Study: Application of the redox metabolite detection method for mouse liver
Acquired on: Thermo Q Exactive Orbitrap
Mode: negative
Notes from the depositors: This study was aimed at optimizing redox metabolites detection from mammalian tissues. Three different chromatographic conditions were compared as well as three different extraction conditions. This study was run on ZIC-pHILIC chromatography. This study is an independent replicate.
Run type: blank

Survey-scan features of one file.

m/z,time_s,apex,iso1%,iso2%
230.986,3,1.6e4,-,-
80.012,6,1.6e4,-,-
262.907,6,1.6e4,-,-
273.883,6,1.3e4,-,-
350.871,6,1.2e4,-,-
120.046,6,1.2e4,-,-
167.038,8,2.2e4,-,-
212.075,8,1.6e4,-,-
142.051,8,1.4e4,-,-
139.040,8,1.2e4,-,-
136.975,9,1.9e4,-,-
235.134,9,1.8e4,-,-
141.020,9,1.7e4,-,-
295.175,9,1.3e4,-,-
77.970,9,1.2e4,-,-
259.955,9,1.2e4,-,-
197.097,11,1.5e4,-,-
328.879,11,1.3e4,-,-
247.170,11,1.3e4,-,-
84.991,11,1.2e4,-,-
232.925,12,2.0e4,-,-
394.966,12,1.8e4,-,-
166.958,14,1.5e4,-,-
348.883,14,1.4e4,-,-
409.167,14,1.1e4,-,-
211.145,15,1.3e4,-,-
260.918,15,1.2e4,-,-
212.075,17,1.5e4,-,-
169.135,17,1.1e4,-,-
336.870,18,2.3e4,-,-
138.942,18,2.0e4,-,-
236.125,18,1.6e4,-,-
259.921,18,1.5e4,-,-
178.096,18,1.5e4,-,-
108.046,18,1.3e4,-,-
253.145,20,1.7e4,-,-
126.092,20,1.6e4,-,-
250.948,20,1.4e4,-,-
132.929,20,1.2e4,-,-
227.165,20,1.1e4,-,-
167.108,21,2.3e4,-,-
219.940,21,1.8e4,-,-
130.051,21,1.8e4,-,-
163.040,21,1.8e4,-,-
84.991,21,1.7e4,-,-
240.059,21,1.7e4,-,-
206.047,21,1.6e4,-,-
226.181,21,1.5e4,-,-
156.921,21,1.4e4,-,-
234.150,21,1.1e4,-,-
368.362,23,1.3e4,-,-
213.150,23,2.5e4,-,-
159.103,23,2.1e4,-,-
490.874,23,1.6e4,-,-
314.887,23,1.6e4,-,-
188.093,23,1.4e4,-,-
255.219,23,1.2e4,-,-
140.035,24,2.2e4,-,-
267.160,24,1.6e4,-,-
166.044,24,1.6e4,-,-
255.247,24,1.5e4,-,-
195.139,24,1.5e4,-,-
199.061,24,1.5e4,-,-
166.051,24,1.3e4,-,-
299.259,24,1.3e4,-,-
275.936,24,1.2e4,-,-
194.940,26,2.1e4,-,-
221.118,26,1.7e4,-,-
191.129,26,1.2e4,-,-
350.126,26,1.2e4,-,-
197.155,27,2.2e4,-,-
116.072,27,2.1e4,-,-
321.896,27,1.6e4,-,-
250.948,27,1.6e4,-,-
134.895,27,1.6e4,-,-
315.058,27,1.5e4,-,-
102.064,27,1.4e4,-,-
341.206,27,1.3e4,-,-
285.271,27,1.2e4,-,-
213.150,29,1.6e4,-,-
206.163,29,1.6e4,-,-
108.046,29,1.5e4,-,-
395.390,30,1.8e4,-,-
166.015,30,1.7e4,-,-
88.988,30,1.4e4,-,-
116.035,30,1.2e4,-,-
83.014,32,1.6e4,-,-
250.153,32,1.4e4,-,-
162.983,32,1.4e4,-,-
312.011,32,1.3e4,-,-
154.960,32,1.2e4,-,-
126.020,32,1.1e4,-,-
130.096,33,2.0e4,-,-
194.989,33,1.7e4,-,-
227.129,33,1.7e4,-,-
173.118,35,1.9e4,-,-
127.051,35,1.5e4,-,-
239.129,35,1.2e4,-,-
328.925,35,1.1e4,-,-
136.974,37,2.5e4,-,-
149.061,37,2.1e4,-,-
162.093,37,2.0e4,-,-
212.075,37,1.8e4,-,-
227.165,37,1.5e4,-,-
299.914,37,1.4e4,-,-
325.195,37,1.1e4,-,-
299.149,37,1.1e4,-,-
83.050,37,1.1e4,-,-
145.087,38,2.0e4,-,-
186.115,38,1.9e4,-,-
123.045,38,1.6e4,-,-
126.092,38,1.6e4,-,-
162.020,38,1.4e4,-,-
108.046,38,1.3e4,-,-
201.077,40,2.0e4,-,-
192.103,40,1.8e4,-,-
262.907,40,1.5e4,-,-
315.058,40,1.2e4,-,-
482.349,41,2.1e4,-,-
112.999,41,2.1e4,-,-
94.030,41,1.9e4,-,-
183.139,41,1.8e4,-,-
166.958,41,1.8e4,-,-
431.031,41,1.8e4,-,-
321.175,41,1.6e4,-,-
143.916,41,1.3e4,-,-
492.871,41,1.2e4,-,-
365.881,43,1.6e4,-,-
102.064,43,1.6e4,-,-
316.018,43,1.3e4,-,-
191.129,43,1.3e4,-,-
328.880,43,1.2e4,-,-
170.997,43,1.1e4,-,-
219.940,44,1.7e4,-,-
166.015,44,1.3e4,-,-
142.051,46,1.9e4,-,-
167.038,46,1.9e4,-,-
94.977,46,1.8e4,-,-
140.035,46,1.7e4,-,-
247.170,46,1.6e4,-,-
240.205,46,1.3e4,-,-
336.870,46,1.3e4,-,-
197.082,46,1.2e4,-,-
141.019,47,1.7e4,-,-
240.059,47,1.6e4,-,-
328.925,47,1.6e4,-,-
321.896,47,1.2e4,-,-
223.077,49,1.9e4,-,-
206.163,49,1.8e4,-,-
113.097,49,1.6e4,-,-
236.979,49,1.6e4,-,-
251.202,49,1.4e4,-,-
151.051,49,1.3e4,-,-
126.056,49,1.2e4,-,-
221.119,50,2.1e4,-,-
699.482,50,1.9e4,-,-
167.058,50,1.8e4,-,-
277.217,50,1.8e4,-,-
234.150,50,1.5e4,-,-
139.040,50,1.5e4,-,-
199.061,50,1.4e4,-,-
421.227,50,1.2e4,-,-
103.999,52,2.2e4,-,-
165.997,52,2.1e4,-,-
139.077,52,2.0e4,-,-
154.943,52,1.8e4,-,-
313.079,52,1.6e4,-,-
353.216,52,1.3e4,-,-
365.177,52,1.3e4,-,-
240.059,53,1.8e4,-,-
166.044,53,1.5e4,-,-
119.050,53,1.3e4,-,-
307.195,53,1.2e4,-,-
85.004,55,1.6e4,-,-
239.129,55,1.6e4,-,-
130.096,55,1.3e4,-,-
94.030,55,1.3e4,-,-
162.983,55,1.2e4,-,-
365.881,55,1.2e4,-,-
112.004,55,1.1e4,-,-
250.948,56,1.2e4,-,-
187.061,56,2.4e4,-,-
96.970,56,2.4e4,-,-
180.990,56,2.3e4,-,-
183.968,56,1.9e4,-,-
116.035,56,1.5e4,-,-
295.228,56,1.5e4,-,-
120.046,56,1.5e4,-,-
197.118,56,1.4e4,-,-
197.097,56,1.4e4,-,-
279.907,56,1.2e4,-,-
224.028,56,1.2e4,-,-
405.874,56,1.1e4,-,-
211.134,58,2.4e4,-,-
144.976,58,2.4e4,-,-
130.993,58,1.6e4,-,-
166.066,58,1.6e4,-,-
305.249,58,1.6e4,-,-
268.925,58,1.4e4,-,-
219.940,58,1.3e4,-,-
109.077,58,1.3e4,-,-
138.056,58,1.3e4,-,-
289.891,58,1.3e4,-,-
395.152,58,1.3e4,-,-
114.056,58,1.2e4,-,-
131.037,59,2.1e4,-,-
80.012,59,2.1e4,-,-
97.030,59,1.9e4,-,-
173.118,59,1.8e4,-,-
236.079,59,1.5e4,-,-
522.322,59,1.5e4,-,-
336.870,59,1.3e4,-,-
119.050,61,1.9e4,-,-
213.150,61,1.8e4,-,-
77.970,61,1.8e4,-,-
154.943,61,1.7e4,-,-
259.955,61,1.6e4,-,-
121.066,61,1.5e4,-,-
137.061,61,1.5e4,-,-
299.259,61,1.5e4,-,-
279.164,61,1.3e4,-,-
379.882,61,1.2e4,-,-
259.921,61,1.2e4,-,-
295.138,61,1.2e4,-,-
83.014,62,1.9e4,-,-
83.025,62,1.7e4,-,-
328.880,62,1.4e4,-,-
215.129,62,1.2e4,-,-
194.940,64,2.1e4,-,-
123.045,64,1.7e4,-,-
409.167,64,1.5e4,-,-
211.145,64,1.5e4,-,-
223.077,65,1.7e4,-,-
251.096,65,1.7e4,-,-
251.202,65,1.3e4,-,-
225.025,65,1.3e4,-,-
139.040,65,1.3e4,-,-
227.129,67,2.3e4,-,-
213.016,67,2.1e4,-,-
107.036,67,2.1e4,-,-
167.108,67,1.6e4,-,-
126.093,67,1.5e4,-,-
172.971,67,1.5e4,-,-
262.145,67,1.3e4,-,-
183.139,68,1.7e4,-,-
239.129,68,1.5e4,-,-
350.126,68,1.1e4,-,-
159.103,70,2.2e4,-,-
299.149,70,1.5e4,-,-
192.103,70,1.4e4,-,-
299.914,70,1.4e4,-,-
353.343,70,1.2e4,-,-
139.015,71,1.5e4,-,-
156.952,71,1.4e4,-,-
109.029,71,1.4e4,-,-
169.135,71,1.3e4,-,-
299.259,71,1.2e4,-,-
168.030,71,1.2e4,-,-
152.072,71,1.2e4,-,-
197.155,73,2.1e4,-,-
699.482,73,2.0e4,-,-
154.943,73,2.0e4,-,-
197.082,73,1.6e4,-,-
368.362,73,1.5e4,-,-
312.011,73,1.5e4,-,-
131.037,73,1.4e4,-,-
268.925,73,1.2e4,-,-
185.046,73,1.2e4,-,-
289.891,73,1.2e4,-,-
84.991,73,1.1e4,-,-
167.038,74,2.3e4,-,-
225.150,74,2.3e4,-,-
233.191,74,1.9e4,-,-
113.097,74,1.8e4,-,-
166.957,74,1.7e4,-,-
197.097,74,1.7e4,-,-
291.160,74,1.5e4,-,-
173.046,74,1.4e4,-,-
275.169,74,1.3e4,-,-
466.989,74,1.3e4,-,-
490.874,74,1.3e4,-,-
283.932,74,1.3e4,-,-
168.050,74,1.3e4,-,-
227.165,74,1.2e4,-,-
162.020,74,1.2e4,-,-
235.954,74,1.1e4,-,-
303.233,76,2.3e4,-,-
212.075,76,2.2e4,-,-
143.035,76,2.2e4,-,-
313.910,76,2.2e4,-,-
213.150,76,1.7e4,-,-
94.030,76,1.7e4,-,-
166.051,76,1.3e4,-,-
209.155,76,1.2e4,-,-
116.035,76,1.1e4,-,-
192.103,77,1.8e4,-,-
126.020,77,1.8e4,-,-
336.870,77,1.5e4,-,-
225.025,77,1.3e4,-,-
188.952,77,1.2e4,-,-
136.017,77,1.2e4,-,-
211.145,79,1.8e4,-,-
195.139,79,1.3e4,-,-
234.150,79,1.2e4,-,-
395.390,80,2.3e4,-,-
236.174,80,2.1e4,-,-
123.009,80,2.0e4,-,-
130.993,80,1.9e4,-,-
119.050,80,1.6e4,-,-
321.175,80,1.6e4,-,-
358.881,80,1.6e4,-,-
421.227,80,1.5e4,-,-
89.043,80,1.2e4,-,-
197.155,82,1.9e4,-,-
376.862,82,1.5e4,-,-
221.082,82,1.3e4,-,-
120.045,82,1.2e4,-,-
250.948,82,1.2e4,-,-
138.942,83,2.2e4,-,-
187.061,83,2.0e4,-,-
139.077,83,2.0e4,-,-
321.896,83,1.7e4,-,-
183.139,83,1.7e4,-,-
178.096,83,1.3e4,-,-
77.970,85,2.0e4,-,-
80.012,85,2.0e4,-,-
130.051,85,2.0e4,-,-
206.163,85,1.9e4,-,-
112.999,85,1.9e4,-,-
253.145,85,1.7e4,-,-
314.887,85,1.4e4,-,-
289.891,85,1.3e4,-,-
219.940,85,1.2e4,-,-
297.280,86,2.3e4,-,-
160.062,86,2.3e4,-,-
397.227,86,2.1e4,-,-
224.028,86,1.6e4,-,-
188.093,86,1.3e4,-,-
299.913,88,1.7e4,-,-
207.103,88,1.3e4,-,-
240.059,88,1.3e4,-,-
353.343,88,1.3e4,-,-
165.056,88,1.1e4,-,-
236.079,89,1.8e4,-,-
166.066,89,1.3e4,-,-
162.983,89,1.3e4,-,-
144.992,89,1.3e4,-,-
365.177,89,1.2e4,-,-
94.038,89,1.2e4,-,-
305.249,91,1.5e4,-,-
108.022,91,1.4e4,-,-
186.115,91,1.3e4,-,-
402.888,91,1.3e4,-,-
236.125,91,1.2e4,-,-
172.106,91,1.2e4,-,-
359.892,91,1.1e4,-,-
431.031,92,1.5e4,-,-
139.040,92,1.4e4,-,-
137.097,92,1.4e4,-,-
247.170,92,1.3e4,-,-
251.202,94,1.5e4,-,-
255.247,94,1.5e4,-,-
440.861,94,1.4e4,-,-
108.046,94,1.4e4,-,-
121.066,94,1.4e4,-,-
151.051,95,1.7e4,-,-
365.881,95,1.5e4,-,-
180.958,95,1.3e4,-,-
114.020,97,2.2e4,-,-
116.072,97,2.0e4,-,-
464.991,97,1.6e4,-,-
167.058,97,1.6e4,-,-
166.051,97,1.5e4,-,-
197.097,97,1.3e4,-,-
250.152,97,1.3e4,-,-
381.374,98,2.0e4,-,-
409.167,98,1.5e4,-,-
102.064,98,1.3e4,-,-
299.259,98,1.1e4,-,-
280.207,100,2.1e4,-,-
136.975,100,2.0e4,-,-
163.077,100,2.0e4,-,-
268.924,100,1.5e4,-,-
227.165,100,1.5e4,-,-
85.004,100,1.3e4,-,-
328.880,100,1.3e4,-,-
250.948,100,1.2e4,-,-
115.004,101,2.2e4,-,-
166.958,101,2.1e4,-,-
206.047,101,2.0e4,-,-
236.979,101,1.7e4,-,-
213.150,101,1.7e4,-,-
358.881,101,1.2e4,-,-
162.093,103,2.4e4,-,-
350.871,103,2.0e4,-,-
166.066,103,1.9e4,-,-
97.030,104,2.2e4,-,-
699.482,104,2.0e4,-,-
167.071,104,1.5e4,-,-
178.096,104,1.4e4,-,-
